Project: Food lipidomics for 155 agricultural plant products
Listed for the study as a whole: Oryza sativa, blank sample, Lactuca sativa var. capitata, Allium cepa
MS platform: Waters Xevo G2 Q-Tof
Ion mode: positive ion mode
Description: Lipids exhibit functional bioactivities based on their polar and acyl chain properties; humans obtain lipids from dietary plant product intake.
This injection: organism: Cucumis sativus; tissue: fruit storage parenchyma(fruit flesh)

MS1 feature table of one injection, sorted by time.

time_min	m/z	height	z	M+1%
6.61	874.743	8.9e2	-	-
6.61	188.960	6.9e2	-	-
6.61	1467.920	5.7e2	-	-
6.61	828.643	3.5e2	-	-
6.62	1465.973	7.7e2	-	-
6.62	114.091	5.3e2	-	-
6.62	1436.964	3.7e2	-	-
6.62	1076.867	3.3e2	-	-
6.62	171.150	1.1e3	-	-
6.62	873.757	7.5e2	-	-
6.62	1445.971	6.9e2	1	80
6.62	872.758	6.4e2	-	-
6.62	1037.768	6.3e2	-	-
6.62	691.502	5.3e2	-	-
6.62	882.684	4.9e2	-	-
6.62	1447.949	4.2e2	-	-
6.62	713.514	4.1e2	-	-
6.63	884.730	1.1e3	-	-
6.63	688.480	7.9e2	-	-
6.63	183.137	6.0e2	-	-
6.63	156.136	5.4e2	-	-
6.63	1466.936	5.2e2	-	-
6.63	926.771	5.0e2	-	-
6.63	870.598	4.9e2	-	-
6.63	903.779	4.5e2	-	-
6.63	338.338	3.8e2	-	-
6.63	736.640	3.6e2	-	-
6.63	786.626	3.5e2	-	-
6.63	885.728	1.0e3	-	-
6.63	1074.853	6.8e2	-	-
6.63	1050.795	6.3e2	-	-
6.63	1077.836	4.8e2	-	-
6.63	167.034	4.7e2	-	-
6.63	1038.741	4.5e2	-	-
6.63	1468.928	4.4e2	-	-
6.63	129.099	3.4e2	-	-
6.63	858.728	3.3e2	-	-
6.63	697.691	1.1e3	-	-
6.63	429.312	6.0e2	-	-
6.63	689.497	5.2e2	-	-
6.63	1055.769	3.6e2	-	-
6.64	865.699	1.1e3	-	-
6.64	690.508	9.6e2	-	-
6.64	894.538	4.6e2	-	-
6.64	754.731	4.1e2	-	-
6.64	1447.971	3.9e2	-	-
6.64	873.592	1.1e3	-	-
6.64	902.790	1.0e3	-	-
6.64	757.562	7.2e2	-	-
6.64	1034.821	7.1e2	-	-
6.64	1038.764	5.8e2	-	-
6.65	873.731	1.2e3	-	-
6.65	1446.941	8.2e2	-	-
6.65	693.448	4.4e2	-	-
6.65	716.519	4.1e2	-	-
6.65	671.575	7.2e2	1	38
6.65	888.762	6.7e2	-	-
6.65	1076.822	6.5e2	-	-
6.65	781.560	5.1e2	-	-
6.65	931.769	4.6e2	-	-
6.65	151.119	4.3e2	-	-
6.66	898.724	3.8e2	-	-
6.66	844.693	3.7e2	-	-
6.66	865.687	1.3e3	-	-
6.67	429.318	8.8e2	-	-
6.67	846.710	6.2e2	-	-
6.67	994.796	4.3e2	-	-
6.67	875.748	3.8e2	-	-
6.67	760.562	3.6e2	-	-
6.67	170.154	3.5e2	-	-
6.67	552.436	3.3e2	-	-
6.67	1436.971	5.2e2	-	-
6.67	1460.946	3.7e2	-	-
6.67	708.692	4.9e2	-	-
6.67	427.364	4.6e2	-	-
6.67	137.107	3.6e2	-	-
6.68	866.692	1.0e3	-	-
6.68	856.665	7.1e2	-	-
6.68	713.497	4.9e2	-	-
6.68	930.769	3.8e2	-	-
6.68	673.480	3.3e2	-	-
6.68	871.698	6.7e2	-	-
6.68	779.527	4.9e2	-	-
6.68	1060.828	4.1e2	-	-
6.68	889.760	3.4e2	-	-
6.69	778.547	7.2e2	-	-
6.69	1460.965	6.0e2	-	-
6.69	114.093	5.8e2	-	-
6.69	1447.934	4.7e2	-	-
6.69	786.595	3.7e2	-	-
6.69	429.323	3.6e2	-	-
6.69	865.700	8.6e2	-	-
6.69	896.707	6.4e2	-	-
6.69	910.748	6.2e2	-	-
6.69	857.694	5.3e2	-	-
6.69	575.509	4.0e2	-	-
6.69	156.136	3.3e2	-	-
6.70	392.293	4.8e2	-	-
6.70	926.789	3.9e2	-	-
6.70	450.355	3.8e2	-	-
6.70	695.456	3.8e2	-	-
6.70	929.624	1.1e3	-	-
6.70	714.502	8.9e2	-	-
6.70	142.122	4.1e2	-	-
6.70	111.091	3.8e2	-	-
6.70	671.590	3.4e2	-	-
6.71	758.570	1.2e3	-	-
6.71	750.626	7.9e2	-	-
6.71	846.686	5.2e2	-	-
6.71	1445.970	5.2e2	-	-
6.71	167.034	4.9e2	-	-
6.71	914.765	4.4e2	-	-
6.71	738.711	4.3e2	-	-
6.71	690.506	1.3e3	1	42
6.71	695.466	5.2e2	-	-
6.71	279.157	4.2e2	-	-
6.71	712.494	1.1e3	-	-
6.71	930.623	6.3e2	-	-
6.71	1026.804	6.2e2	-	-
6.71	917.705	5.2e2	-	-
6.71	155.118	5.1e2	-	-
6.71	897.717	4.6e2	-	-
6.72	929.636	6.5e2	-	-
6.72	914.787	4.0e2	-	-
6.72	782.568	7.6e2	-	-
6.72	710.472	5.0e2	-	-
6.72	167.038	4.0e2	-	-
6.72	199.177	3.8e2	-	-
6.72	856.693	3.6e2	-	-
6.72	751.615	3.5e2	-	-
6.72	213.184	3.4e2	-	-
6.72	111.094	3.3e2	-	-
6.73	749.619	1.3e3	-	-
6.73	886.738	8.0e2	-	-
6.73	671.578	5.5e2	-	-
6.73	954.783	5.0e2	-	-
6.73	759.576	4.6e2	-	-
6.73	156.141	3.7e2	-	-
6.73	751.602	3.3e2	-	-
6.73	188.960	1.0e3	-	-
6.73	151.122	4.5e2	-	-
6.73	142.126	3.5e2	-	-
6.74	1102.847	8.7e2	-	-
6.74	149.024	8.1e2	-	-
6.74	715.518	4.2e2	1	50
6.74	1107.795	4.2e2	-	-
6.74	763.635	3.5e2	-	-
6.74	756.561	1.0e3	-	-
6.74	882.696	9.9e2	1	66
6.74	427.381	6.1e2	-	-
6.74	872.728	6.0e2	-	-
6.74	910.701	5.2e2	-	-
6.74	893.533	3.8e2	-	-
6.74	836.750	3.6e2	-	-
6.75	913.757	9.6e2	-	-
6.75	128.106	8.5e2	-	-
6.75	884.718	6.6e2	-	-
6.75	1102.819	6.4e2	1	93
6.75	436.338	5.0e2	-	-
6.75	188.957	1.1e3	-	-
6.75	129.104	6.9e2	-	-
6.75	781.544	6.8e2	-	-
6.75	748.684	5.8e2	-	-
6.75	149.027	4.5e2	-	-
6.75	758.597	3.3e2	-	-
6.75	750.615	6.2e2	-	-
6.75	725.614	6.0e2	-	-
6.76	712.492	1.2e3	-	-
6.76	722.645	8.1e2	-	-
6.76	759.572	5.2e2	-	-
6.76	912.731	4.6e2	-	-
6.76	1445.925	4.5e2	-	-
6.76	695.452	4.4e2	-	-
6.76	1461.965	3.6e2	-	-
6.76	301.207	3.5e2	-	-
6.76	219.176	3.4e2	-	-
6.77	689.483	6.8e2	-	-
6.77	125.107	5.7e2	-	-
6.77	784.554	4.6e2	-	-
6.77	763.710	4.0e2	-	-
6.77	207.160	4.0e2	-	-
6.77	740.716	3.8e2	-	-
6.77	896.719	3.7e2	-	-
6.78	190.958	1.3e3	-	-
6.78	898.730	9.7e2	-	-
6.78	1438.974	6.8e2	-	-
6.78	710.472	6.5e2	1	43
6.78	872.691	6.1e2	-	-
6.78	670.636	5.8e2	-	-
6.78	883.690	3.8e2	-	-
6.78	1058.835	5.6e2	-	-
6.78	790.693	3.6e2	-	-
6.79	762.692	1.3e3	-	-
6.79	712.498	9.0e2	-	-
6.79	872.706	6.2e2	-	-
6.79	912.747	5.8e2	-	-
6.79	749.667	5.4e2	1	51
6.79	1102.850	4.3e2	-	-
6.79	689.499	3.7e2	-	-
6.79	910.729	5.8e2	1	54
